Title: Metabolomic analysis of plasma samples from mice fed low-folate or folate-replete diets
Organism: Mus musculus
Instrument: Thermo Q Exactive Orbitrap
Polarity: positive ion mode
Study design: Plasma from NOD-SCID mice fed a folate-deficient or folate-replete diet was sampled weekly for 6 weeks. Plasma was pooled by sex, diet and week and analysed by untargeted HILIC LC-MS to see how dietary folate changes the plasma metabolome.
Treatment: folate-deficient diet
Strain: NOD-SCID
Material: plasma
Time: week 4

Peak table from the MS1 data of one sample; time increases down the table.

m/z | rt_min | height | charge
104.071 | 3.92 | 4.8e5 | -
282.010 | 3.92 | 3.2e5 | -
202.017 | 3.92 | 2.2e5 | -
380.173 | 3.92 | 8.2e4 | -
445.165 | 3.92 | 8.0e4 | -
876.798 | 3.94 | 1.8e5 | -
862.628 | 3.94 | 8.8e4 | -
209.102 | 3.96 | 1.3e5 | -
616.176 | 3.96 | 9.1e4 | -
98.984 | 3.96 | 8.2e4 | -
137.046 | 3.98 | 5.7e5 | -
231.134 | 3.98 | 3.9e5 | -
900.799 | 3.98 | 1.6e5 | -
804.069 | 3.98 | 1.4e5 | -
804.738 | 3.98 | 1.3e5 | -
92.602 | 3.98 | 1.3e5 | -
120.066 | 3.98 | 1.2e5 | -
173.137 | 3.98 | 1.1e5 | -
84.285 | 4.00 | 9.8e5 | -
206.081 | 4.00 | 7.1e5 | 1
276.180 | 4.00 | 1.9e5 | -
146.081 | 4.00 | 1.2e5 | -
731.605 | 4.00 | 1.1e5 | -
636.555 | 4.00 | 1.1e5 | -
336.193 | 4.00 | 9.6e4 | -
165.102 | 4.00 | 7.8e4 | -
841.735 | 4.00 | 7.7e4 | -
169.061 | 4.02 | 4.6e5 | -
253.093 | 4.02 | 2.0e5 | -
848.766 | 4.02 | 9.7e4 | -
193.134 | 4.04 | 2.9e5 | -
261.144 | 4.04 | 1.7e5 | -
222.079 | 4.04 | 1.3e5 | -
902.814 | 4.04 | 1.3e5 | -
195.069 | 4.04 | 1.1e5 | -
144.102 | 4.04 | 9.7e4 | -
313.176 | 4.06 | 3.2e5 | -
74.060 | 4.06 | 2.3e5 | -
156.138 | 4.06 | 1.5e5 | -
257.981 | 4.06 | 1.2e5 | -
330.100 | 4.06 | 1.1e5 | -
268.104 | 4.06 | 1.0e5 | -
219.174 | 4.06 | 8.4e4 | -
188.071 | 4.08 | 1.3e5 | -
92.676 | 4.08 | 1.2e5 | -
172.043 | 4.08 | 1.0e5 | -
84.508 | 4.10 | 3.1e5 | -
87.175 | 4.10 | 1.9e5 | -
872.768 | 4.10 | 1.8e5 | -
92.732 | 4.10 | 9.6e4 | -
160.076 | 4.10 | 9.5e4 | -
211.169 | 4.10 | 9.2e4 | -
244.119 | 4.10 | 8.5e4 | -
405.199 | 4.12 | 1.3e5 | -
188.165 | 4.12 | 1.2e5 | -
798.598 | 4.12 | 9.7e4 | -
215.103 | 4.12 | 8.6e4 | -
167.107 | 4.12 | 8.5e4 | -
197.129 | 4.14 | 5.3e5 | -
224.092 | 4.14 | 5.2e5 | 1
136.076 | 4.14 | 4.7e5 | -
178.086 | 4.14 | 2.3e5 | -
243.134 | 4.14 | 9.6e4 | -
161.096 | 4.14 | 9.1e4 | -
830.411 | 4.14 | 9.0e4 | -
218.082 | 4.14 | 8.5e4 | -
257.113 | 4.16 | 3.2e5 | -
262.201 | 4.16 | 2.2e5 | -
162.022 | 4.16 | 2.1e5 | -
156.102 | 4.16 | 1.4e5 | -
250.988 | 4.16 | 1.2e5 | -
151.087 | 4.16 | 1.1e5 | -
208.108 | 4.16 | 1.1e5 | -
212.127 | 4.16 | 8.5e4 | -
103.087 | 4.18 | 3.4e5 | -
255.134 | 4.18 | 1.5e5 | -
714.617 | 4.18 | 1.0e5 | -
165.055 | 4.18 | 8.2e4 | -
84.284 | 4.20 | 9.2e5 | -
130.050 | 4.20 | 4.4e5 | -
365.207 | 4.20 | 4.4e5 | -
901.803 | 4.20 | 9.3e4 | -
121.028 | 4.20 | 7.7e4 | -
112.051 | 4.22 | 4.4e5 | -
182.081 | 4.22 | 2.2e5 | -
447.347 | 4.22 | 1.4e5 | -
115.075 | 4.22 | 1.0e5 | -
166.123 | 4.22 | 8.8e4 | -
240.036 | 4.22 | 8.1e4 | -
227.103 | 4.24 | 1.3e5 | -
243.149 | 4.24 | 9.5e4 | -
156.077 | 4.24 | 8.9e4 | -
170.081 | 4.24 | 8.8e4 | -
792.588 | 4.24 | 8.2e4 | -
824.615 | 4.24 | 8.2e4 | -
173.100 | 4.24 | 8.1e4 | -
797.587 | 4.24 | 7.9e4 | -
180.102 | 4.26 | 1.1e5 | -
277.199 | 4.26 | 1.1e5 | -
208.191 | 4.26 | 9.9e4 | -
837.078 | 4.26 | 8.5e4 | -
126.066 | 4.28 | 9.0e5 | -
258.108 | 4.28 | 1.7e5 | -
898.783 | 4.28 | 1.7e5 | 1
84.620 | 4.28 | 1.3e5 | -
114.066 | 4.28 | 1.1e5 | -
764.521 | 4.28 | 9.1e4 | -
622.065 | 4.30 | 1.3e5 | -
212.012 | 4.30 | 1.3e5 | -
816.640 | 4.30 | 9.5e4 | -
456.236 | 4.30 | 9.1e4 | -
831.570 | 4.32 | 1.1e5 | -
167.101 | 4.32 | 9.9e4 | -
455.213 | 4.32 | 9.4e4 | -
90.177 | 4.32 | 9.1e4 | -
92.732 | 4.32 | 8.3e4 | -
84.284 | 4.34 | 8.8e5 | -
172.097 | 4.34 | 7.7e5 | -
162.076 | 4.34 | 5.7e5 | -
400.244 | 4.34 | 3.9e5 | -
212.082 | 4.34 | 1.3e5 | -
140.047 | 4.34 | 1.1e5 | -
188.092 | 4.34 | 1.1e5 | -
127.050 | 4.34 | 1.0e5 | -
830.744 | 4.34 | 9.2e4 | -
906.597 | 4.34 | 8.4e4 | -
95.060 | 4.36 | 8.4e5 | -
212.087 | 4.36 | 3.8e5 | -
190.107 | 4.36 | 2.5e5 | -
212.175 | 4.36 | 1.6e5 | -
180.077 | 4.36 | 1.4e5 | -
200.165 | 4.36 | 8.3e4 | -
689.557 | 4.36 | 8.2e4 | -
84.508 | 4.38 | 2.9e5 | -
242.113 | 4.38 | 1.2e5 | -
391.960 | 4.38 | 8.3e4 | -
271.092 | 4.40 | 1.9e5 | -
143.082 | 4.40 | 1.3e5 | -
261.121 | 4.40 | 7.8e4 | -
84.044 | 4.42 | 7.3e5 | -
103.087 | 4.42 | 4.4e5 | -
100.076 | 4.42 | 3.9e5 | -
176.082 | 4.42 | 2.3e5 | -
192.102 | 4.42 | 1.4e5 | -
211.169 | 4.42 | 7.9e4 | -
175.148 | 4.42 | 7.7e4 | -
136.062 | 4.44 | 3.4e5 | -
90.066 | 4.44 | 2.0e5 | -
176.038 | 4.44 | 1.6e5 | -
114.066 | 4.46 | 7.9e5 | -
128.082 | 4.46 | 2.8e5 | -
125.082 | 4.46 | 1.9e5 | -
182.085 | 4.46 | 9.6e4 | -
100.112 | 4.46 | 9.5e4 | -
142.061 | 4.46 | 9.0e4 | -
90.177 | 4.46 | 8.8e4 | -
823.409 | 4.46 | 7.8e4 | -
151.098 | 4.48 | 5.4e5 | -
153.114 | 4.48 | 3.7e5 | -
111.092 | 4.48 | 3.3e5 | -
122.071 | 4.48 | 2.7e5 | -
137.082 | 4.48 | 2.5e5 | -
172.072 | 4.48 | 2.3e5 | -
136.087 | 4.48 | 1.7e5 | -
163.098 | 4.48 | 1.6e5 | -
138.103 | 4.48 | 1.4e5 | -
353.207 | 4.48 | 1.4e5 | -
199.108 | 4.48 | 1.1e5 | -
206.140 | 4.48 | 1.0e5 | -
179.092 | 4.48 | 7.8e4 | -
158.081 | 4.50 | 2.3e5 | -
175.090 | 4.50 | 1.3e5 | -
203.092 | 4.50 | 9.6e4 | -
87.286 | 4.50 | 8.6e4 | -
165.102 | 4.50 | 8.6e4 | -
217.118 | 4.52 | 3.7e5 | -
212.103 | 4.52 | 2.9e5 | -
132.066 | 4.52 | 1.5e5 | -
112.076 | 4.52 | 1.4e5 | -
89.729 | 4.52 | 1.1e5 | -
226.107 | 4.52 | 1.1e5 | -
934.460 | 4.52 | 1.1e5 | -
820.583 | 4.52 | 9.9e4 | -
88.039 | 4.52 | 7.7e4 | -
115.087 | 4.54 | 2.4e5 | -
87.175 | 4.54 | 1.7e5 | -
394.189 | 4.54 | 1.0e5 | -
90.177 | 4.54 | 1.0e5 | -
166.098 | 4.56 | 7.6e5 | -
168.069 | 4.56 | 5.5e5 | -
84.508 | 4.56 | 3.0e5 | -
90.066 | 4.56 | 2.0e5 | -
296.149 | 4.56 | 1.3e5 | -
176.155 | 4.56 | 1.2e5 | -
371.315 | 4.56 | 1.0e5 | -
229.119 | 4.56 | 8.5e4 | -
139.043 | 4.58 | 2.7e5 | -
176.098 | 4.58 | 2.6e5 | -
173.117 | 4.58 | 1.1e5 | -
401.248 | 4.58 | 1.0e5 | -
804.069 | 4.58 | 1.0e5 | -
152.057 | 4.58 | 8.7e4 | -
141.091 | 4.58 | 7.8e4 | -
85.076 | 4.60 | 5.0e5 | -
131.034 | 4.60 | 3.3e5 | -
160.097 | 4.60 | 3.2e5 | -
160.133 | 4.60 | 1.6e5 | -
158.118 | 4.60 | 1.2e5 | -
215.103 | 4.60 | 1.2e5 | -
176.102 | 4.60 | 1.2e5 | -
170.118 | 4.60 | 8.2e4 | -
167.034 | 4.60 | 7.7e4 | -
202.107 | 4.62 | 2.8e5 | -
198.074 | 4.62 | 2.7e5 | -
210.134 | 4.62 | 2.5e5 | -
114.098 | 4.62 | 1.7e5 | -
804.737 | 4.62 | 1.4e5 | -
138.055 | 4.64 | 3.7e5 | -
118.082 | 4.64 | 3.6e5 | -
177.089 | 4.64 | 1.9e5 | -
89.729 | 4.64 | 9.6e4 | -
128.954 | 4.64 | 8.5e4 | -
239.149 | 4.64 | 8.3e4 | -
171.076 | 4.66 | 4.0e5 | -
114.062 | 4.66 | 3.3e5 | -
85.028 | 4.66 | 2.1e5 | -
220.056 | 4.66 | 1.4e5 | -
99.055 | 4.66 | 1.4e5 | -
289.047 | 4.66 | 1.4e5 | -
189.149 | 4.66 | 1.2e5 | -
302.196 | 4.66 | 1.2e5 | -
259.166 | 4.66 | 8.9e4 | -
837.547 | 4.66 | 8.3e4 | -
271.129 | 4.66 | 8.1e4 | -
227.125 | 4.68 | 5.1e5 | -
186.076 | 4.68 | 2.2e5 | -
176.030 | 4.68 | 1.6e5 | -
217.015 | 4.68 | 1.6e5 | -
152.082 | 4.68 | 1.1e5 | -
336.193 | 4.68 | 1.0e5 | -
102.091 | 4.68 | 1.0e5 | -
85.076 | 4.69 | 9.2e5 | -
325.154 | 4.69 | 8.4e5 | 1
115.063 | 4.69 | 6.0e5 | -
176.100 | 4.69 | 3.3e5 | -
151.098 | 4.69 | 2.8e5 | -
110.071 | 4.69 | 2.5e5 | -
111.092 | 4.69 | 2.3e5 | -
153.114 | 4.69 | 2.3e5 | -
116.079 | 4.69 | 1.8e5 | -
130.123 | 4.69 | 1.1e5 | -
271.166 | 4.69 | 1.1e5 | -
138.103 | 4.69 | 1.1e5 | -
140.143 | 4.69 | 9.9e4 | -
178.109 | 4.69 | 9.6e4 | -
129.105 | 4.71 | 4.9e5 | -
189.114 | 4.71 | 4.4e5 | -
221.121 | 4.71 | 4.0e5 | -
328.173 | 4.71 | 3.6e5 | -
272.150 | 4.71 | 2.0e5 | -
233.163 | 4.71 | 1.6e5 | -
140.118 | 4.71 | 1.3e5 | -
137.046 | 4.71 | 9.7e4 | -
616.176 | 4.71 | 8.8e4 | -
689.557 | 4.71 | 8.2e4 | -
103.087 | 4.73 | 4.4e5 | -
97.076 | 4.73 | 2.3e5 | -
136.048 | 4.73 | 2.3e5 | -
86.071 | 4.73 | 2.0e5 | -
167.076 | 4.73 | 1.6e5 | -
184.097 | 4.73 | 1.3e5 | -
115.075 | 4.73 | 1.1e5 | -
163.098 | 4.73 | 9.1e4 | -
92.120 | 4.73 | 8.9e4 | -
243.149 | 4.73 | 8.5e4 | -
339.141 | 4.75 | 5.2e5 | -
342.160 | 4.75 | 2.7e5 | -
114.099 | 4.75 | 1.6e5 | -
830.746 | 4.75 | 1.2e5 | -
139.067 | 4.75 | 1.2e5 | -
117.119 | 4.75 | 8.3e4 | -
84.620 | 4.77 | 1.4e5 | -
380.173 | 4.77 | 1.1e5 | -
292.066 | 4.77 | 1.1e5 | -
213.160 | 4.77 | 9.7e4 | -
203.091 | 4.77 | 9.7e4 | -
117.118 | 4.77 | 9.2e4 | -
134.118 | 4.77 | 8.8e4 | -
89.060 | 4.79 | 9.2e5 | -
112.051 | 4.79 | 6.4e5 | -
215.139 | 4.79 | 4.1e5 | -
84.508 | 4.79 | 2.9e5 | -
208.072 | 4.79 | 1.5e5 | -
837.079 | 4.79 | 1.2e5 | -
238.119 | 4.79 | 1.1e5 | -
848.060 | 4.79 | 1.0e5 | -
251.047 | 4.79 | 9.3e4 | -
766.572 | 4.79 | 9.2e4 | -
151.112 | 4.79 | 7.7e4 | -
85.076 | 4.81 | 8.7e5 | -
98.071 | 4.81 | 5.7e5 | -
242.100 | 4.81 | 2.5e5 | -
81.045 | 4.81 | 1.5e5 | -
182.085 | 4.81 | 1.3e5 | -
366.210 | 4.81 | 1.2e5 | -
119.090 | 4.81 | 1.0e5 | -
88.021 | 4.81 | 9.2e4 | -
156.102 | 4.81 | 8.5e4 | -
181.097 | 4.81 | 8.4e4 | -
437.170 | 4.83 | 1.4e5 | -
746.569 | 4.83 | 1.1e5 | -
744.587 | 4.83 | 1.0e5 | -
176.071 | 4.83 | 9.1e4 | -
237.087 | 4.83 | 8.5e4 | -
186.185 | 4.83 | 8.5e4 | -
805.071 | 4.83 | 7.9e4 | -
83.060 | 4.85 | 6.5e5 | -
134.027 | 4.85 | 3.7e5 | -
193.083 | 4.85 | 2.5e5 | -
324.846 | 4.85 | 9.1e4 | -
248.064 | 4.87 | 1.6e5 | -
144.138 | 4.89 | 7.7e5 | -
163.042 | 4.89 | 2.6e5 | -
823.074 | 4.89 | 1.1e5 | -
97.040 | 4.89 | 9.6e4 | -
181.053 | 4.91 | 7.0e5 | -
86.060 | 4.91 | 4.0e5 | -
359.265 | 4.91 | 3.9e5 | -
166.078 | 4.91 | 3.2e5 | -
90.066 | 4.91 | 2.1e5 | -
830.085 | 4.91 | 1.8e5 | 3
182.030 | 4.91 | 1.7e5 | -
843.402 | 4.91 | 1.2e5 | -
90.177 | 4.91 | 1.1e5 | -
89.729 | 4.91 | 1.1e5 | -
213.160 | 4.91 | 9.1e4 | -
149.081 | 4.93 | 6.3e5 | -
113.060 | 4.93 | 3.3e5 | -
166.107 | 4.93 | 2.7e5 | -
212.176 | 4.93 | 1.8e5 | -
154.044 | 4.93 | 1.7e5 | -
90.055 | 4.93 | 1.6e5 | -
113.035 | 4.93 | 1.6e5 | -
83.049 | 4.93 | 1.6e5 | -
171.063 | 4.93 | 1.6e5 | -
214.086 | 4.93 | 1.0e5 | -
146.118 | 4.95 | 6.0e5 | -
241.155 | 4.95 | 5.2e5 | -
152.047 | 4.95 | 5.1e5 | -
166.093 | 4.95 | 3.6e5 | -
298.114 | 4.95 | 3.1e5 | -
87.175 | 4.95 | 2.0e5 | -
92.602 | 4.95 | 1.9e5 | -
87.063 | 4.95 | 1.7e5 | -
168.150 | 4.95 | 1.6e5 | -
92.732 | 4.95 | 1.0e5 | -
92.713 | 4.95 | 1.0e5 | -
346.132 | 4.95 | 9.6e4 | -
422.184 | 4.95 | 8.8e4 | -
120.076 | 4.97 | 4.8e5 | -
84.508 | 4.97 | 3.3e5 | -
84.620 | 4.97 | 1.7e5 | -
856.580 | 4.97 | 1.2e5 | -
109.076 | 4.97 | 1.1e5 | -
746.568 | 4.97 | 1.1e5 | -
788.668 | 4.97 | 1.1e5 | -
839.633 | 4.97 | 1.1e5 | -
796.524 | 4.97 | 9.5e4 | -
219.174 | 4.97 | 8.4e4 | -
115.075 | 4.97 | 8.0e4 | -
212.085 | 4.99 | 4.5e5 | -
120.115 | 4.99 | 2.8e5 | -
933.458 | 4.99 | 2.7e5 | 2
129.066 | 4.99 | 2.5e5 | -
168.138 | 4.99 | 2.2e5 | -
150.063 | 4.99 | 1.7e5 | -
132.052 | 4.99 | 1.6e5 | -
212.109 | 4.99 | 1.6e5 | -
212.012 | 4.99 | 1.6e5 | -
758.496 | 4.99 | 1.5e5 | -
689.557 | 4.99 | 1.5e5 | -
110.078 | 4.99 | 1.3e5 | -
198.113 | 4.99 | 1.2e5 | -
92.785 | 4.99 | 8.5e4 | -
249.185 | 4.99 | 8.5e4 | -
89.842 | 4.99 | 7.8e4 | -
140.079 | 5.01 | 6.2e5 | -
190.086 | 5.01 | 5.7e5 | -
212.106 | 5.01 | 3.9e5 | -
166.142 | 5.01 | 2.7e5 | -
548.297 | 5.01 | 2.1e5 | -
105.954 | 5.01 | 2.1e5 | -
166.028 | 5.01 | 2.0e5 | -
119.073 | 5.01 | 1.8e5 | -
174.107 | 5.01 | 1.3e5 | -
92.120 | 5.01 | 1.3e5 | -
338.144 | 5.01 | 1.2e5 | -
193.159 | 5.01 | 1.2e5 | -
165.076 | 5.01 | 1.0e5 | -
98.122 | 5.01 | 1.0e5 | -
